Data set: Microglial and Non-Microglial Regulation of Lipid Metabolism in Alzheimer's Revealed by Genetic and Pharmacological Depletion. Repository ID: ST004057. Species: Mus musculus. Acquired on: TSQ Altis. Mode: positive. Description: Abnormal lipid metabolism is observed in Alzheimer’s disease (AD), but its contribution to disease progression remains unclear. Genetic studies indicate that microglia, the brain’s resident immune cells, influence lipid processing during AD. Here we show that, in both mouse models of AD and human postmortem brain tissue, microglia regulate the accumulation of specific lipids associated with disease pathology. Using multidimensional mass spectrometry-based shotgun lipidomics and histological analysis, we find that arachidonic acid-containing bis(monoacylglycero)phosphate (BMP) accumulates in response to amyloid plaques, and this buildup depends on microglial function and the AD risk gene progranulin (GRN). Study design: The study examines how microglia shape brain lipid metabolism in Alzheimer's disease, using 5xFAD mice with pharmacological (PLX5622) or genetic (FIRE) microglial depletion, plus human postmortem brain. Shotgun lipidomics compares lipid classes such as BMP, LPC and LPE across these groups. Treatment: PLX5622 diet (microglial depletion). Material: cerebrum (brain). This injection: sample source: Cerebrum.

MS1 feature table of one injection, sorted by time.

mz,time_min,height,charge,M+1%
948.2,12.19,4.0e5,-,-
824.2,12.21,8.5e5,1,83
744.9,12.21,6.9e5,-,-
865.8,12.21,5.5e5,-,-
525.6,12.21,5.5e5,-,-
955.4,12.21,4.1e5,-,-
975.6,12.21,3.4e5,-,-
995.0,12.21,3.1e5,-,-
905.6,12.23,5.2e5,-,-
971.1,12.23,3.8e5,-,-
986.6,12.23,3.5e5,-,-
779.7,12.24,1.6e6,-,-
865.6,12.24,6.8e5,-,-
864.3,12.24,6.2e5,-,-
632.0,12.24,5.8e5,-,-
953.0,12.24,4.7e5,-,-
904.7,12.24,4.7e5,-,-
932.6,12.24,4.5e5,-,-
627.1,12.26,1.1e6,-,-
560.4,12.26,1.1e6,-,-
600.3,12.26,9.3e5,-,-
889.0,12.26,4.3e5,-,-
960.9,12.26,4.1e5,-,-
929.9,12.26,4.0e5,-,-
855.7,12.28,6.4e5,-,-
895.7,12.28,5.5e5,-,-
924.6,12.28,5.4e5,-,-
751.5,12.29,1.2e6,-,-
729.5,12.29,1.0e6,-,-
677.4,12.29,9.4e5,-,-
632.9,12.29,7.9e5,-,-
826.6,12.29,7.7e5,-,-
657.7,12.29,7.7e5,-,-
871.0,12.29,5.4e5,-,-
874.2,12.29,4.9e5,-,-
890.3,12.29,4.6e5,-,-
894.2,12.29,4.0e5,-,-
587.0,12.31,9.8e5,-,-
935.8,12.31,3.9e5,-,-
877.9,12.31,3.8e5,-,-
627.8,12.33,6.9e5,-,-
715.8,12.33,6.6e5,-,-
997.8,12.33,4.9e5,-,-
989.5,12.33,4.6e5,-,-
979.9,12.33,4.1e5,-,-
933.2,12.33,3.6e5,-,-
645.4,12.34,1.4e6,-,-
575.0,12.34,8.6e5,-,-
876.5,12.34,6.4e5,-,-
891.8,12.34,4.5e5,-,-
930.5,12.34,4.1e5,-,-
965.7,12.34,4.0e5,-,-
650.4,12.36,7.3e5,-,-
720.9,12.36,6.8e5,-,-
893.6,12.36,6.0e5,-,-
887.4,12.36,5.4e5,-,-
957.1,12.36,3.9e5,-,-
975.4,12.36,3.7e5,-,-
717.4,12.38,9.1e5,-,-
704.6,12.38,7.1e5,-,-
882.3,12.38,5.0e5,-,-
925.3,12.38,4.7e5,1,90
968.0,12.38,3.4e5,-,-
998.4,12.38,3.2e5,-,-
541.1,12.39,1.1e6,-,-
632.4,12.39,8.8e5,-,-
859.6,12.39,5.7e5,-,-
867.2,12.39,5.6e5,-,-
872.2,12.39,5.3e5,-,-
923.7,12.39,5.2e5,-,-
941.5,12.39,4.8e5,-,-
948.7,12.39,4.4e5,-,-
906.6,12.41,5.9e5,-,-
973.8,12.41,4.2e5,-,-
712.5,12.43,9.6e5,-,-
825.4,12.43,7.6e5,-,-
718.1,12.43,7.3e5,-,-
828.2,12.43,5.3e5,-,-
973.1,12.43,4.5e5,-,-
958.2,12.43,4.4e5,-,-
978.5,12.43,3.7e5,-,-
992.4,12.43,3.3e5,-,-
939.1,12.43,3.3e5,-,-
908.9,12.43,3.1e5,-,-
885.3,12.44,5.1e5,-,-
907.2,12.44,5.1e5,-,-
963.0,12.44,3.9e5,-,-
687.1,12.46,8.1e5,-,-
993.6,12.46,4.3e5,-,-
944.1,12.46,4.1e5,-,-
712.6,12.48,9.9e5,-,-
633.1,12.48,7.1e5,-,-
863.8,12.48,6.4e5,-,-
671.7,12.48,5.7e5,-,-
964.2,12.48,4.6e5,-,-
951.1,12.48,4.5e5,-,-
986.4,12.48,3.8e5,-,-
967.0,12.48,3.7e5,-,-
881.3,12.49,5.3e5,-,-
615.4,12.51,1.2e6,-,-
905.6,12.51,5.7e5,-,-
990.6,12.51,5.4e5,-,-
981.8,12.51,4.7e5,-,-
943.2,12.51,3.2e5,-,-
888.5,12.53,5.1e5,-,-
940.8,12.53,4.5e5,-,-
913.8,12.54,7.2e5,-,-
916.2,12.54,5.4e5,-,-
893.3,12.54,5.4e5,-,-
896.0,12.54,4.7e5,-,-
974.9,12.54,4.1e5,-,-
966.5,12.54,3.8e5,-,-
824.5,12.56,9.2e5,-,-
642.8,12.56,6.3e5,-,-
749.0,12.58,9.3e5,-,-
869.9,12.58,5.5e5,-,-
984.6,12.58,4.7e5,-,-
605.3,12.59,1.0e6,-,-
713.1,12.59,8.6e5,-,-
939.7,12.59,4.8e5,-,-
546.1,12.61,8.7e5,-,-
663.8,12.61,7.2e5,-,-
879.8,12.61,6.8e5,-,-
902.6,12.61,4.6e5,-,-
928.1,12.61,4.3e5,-,-
969.0,12.61,3.8e5,-,-
961.2,12.61,3.8e5,-,-
953.1,12.61,3.7e5,-,-
560.0,12.63,9.5e5,-,-
889.8,12.63,4.1e5,-,-
992.7,12.63,4.1e5,-,-
973.6,12.63,4.0e5,-,-
913.2,12.63,3.6e5,-,-
997.6,12.63,3.5e5,-,-
746.6,12.64,1.6e6,-,-
829.8,12.64,6.9e5,-,-
870.3,12.64,4.6e5,-,-
898.9,12.64,4.3e5,-,-
935.8,12.64,4.0e5,-,-
925.0,12.64,3.6e5,-,-
918.1,12.66,3.5e5,-,-
660.4,12.68,7.8e5,-,-
897.2,12.68,6.2e5,-,-
898.3,12.68,6.0e5,-,-
866.2,12.68,4.7e5,-,-
884.3,12.68,3.7e5,-,-
976.3,12.68,3.4e5,-,-
904.5,12.69,5.4e5,-,-
915.1,12.69,5.3e5,-,-
944.5,12.69,4.4e5,-,-
931.0,12.69,3.3e5,-,-
674.8,12.71,1.2e6,-,-
875.6,12.71,5.6e5,-,-
891.8,12.71,5.0e5,-,-
971.2,12.71,4.2e5,1,90
946.8,12.71,4.1e5,-,-
967.9,12.71,3.9e5,-,-
960.0,12.71,3.3e5,-,-
587.7,12.73,6.5e5,-,-
862.3,12.73,6.4e5,-,-
828.0,12.73,6.1e5,-,-
937.4,12.73,4.6e5,-,-
983.0,12.73,3.6e5,-,-
871.1,12.73,3.2e5,-,-
631.1,12.74,1.0e6,-,-
956.0,12.74,4.5e5,-,-
750.9,12.76,9.5e5,-,-
851.3,12.76,6.9e5,-,-
997.2,12.76,4.6e5,1,80
931.9,12.76,3.3e5,-,-
984.1,12.78,4.5e5,-,-
955.1,12.78,4.5e5,-,-
969.0,12.78,4.2e5,-,-
581.6,12.79,7.7e5,-,-
730.9,12.79,7.1e5,-,-
883.3,12.79,5.2e5,-,-
720.1,12.81,6.3e5,-,-
908.4,12.81,5.2e5,-,-
900.3,12.81,4.5e5,-,-
963.7,12.81,4.4e5,-,-
978.6,12.81,3.7e5,-,-
662.7,12.83,8.6e5,-,-
715.1,12.83,8.2e5,-,-
745.2,12.83,7.8e5,-,-
895.3,12.83,5.0e5,-,-
946.9,12.83,3.5e5,-,-
718.7,12.84,7.4e5,-,-
667.7,12.84,5.7e5,-,-
881.1,12.84,4.5e5,-,-
907.0,12.84,4.5e5,-,-
988.5,12.84,4.2e5,-,-
870.4,12.86,5.4e5,-,-
925.9,12.86,5.0e5,-,-
928.5,12.86,4.1e5,-,-
876.2,12.88,4.8e5,-,-
852.2,12.88,4.5e5,-,-
902.4,12.91,4.1e5,-,-
963.1,12.91,3.7e5,-,-
880.0,12.93,5.3e5,-,-
910.8,12.93,4.8e5,-,-
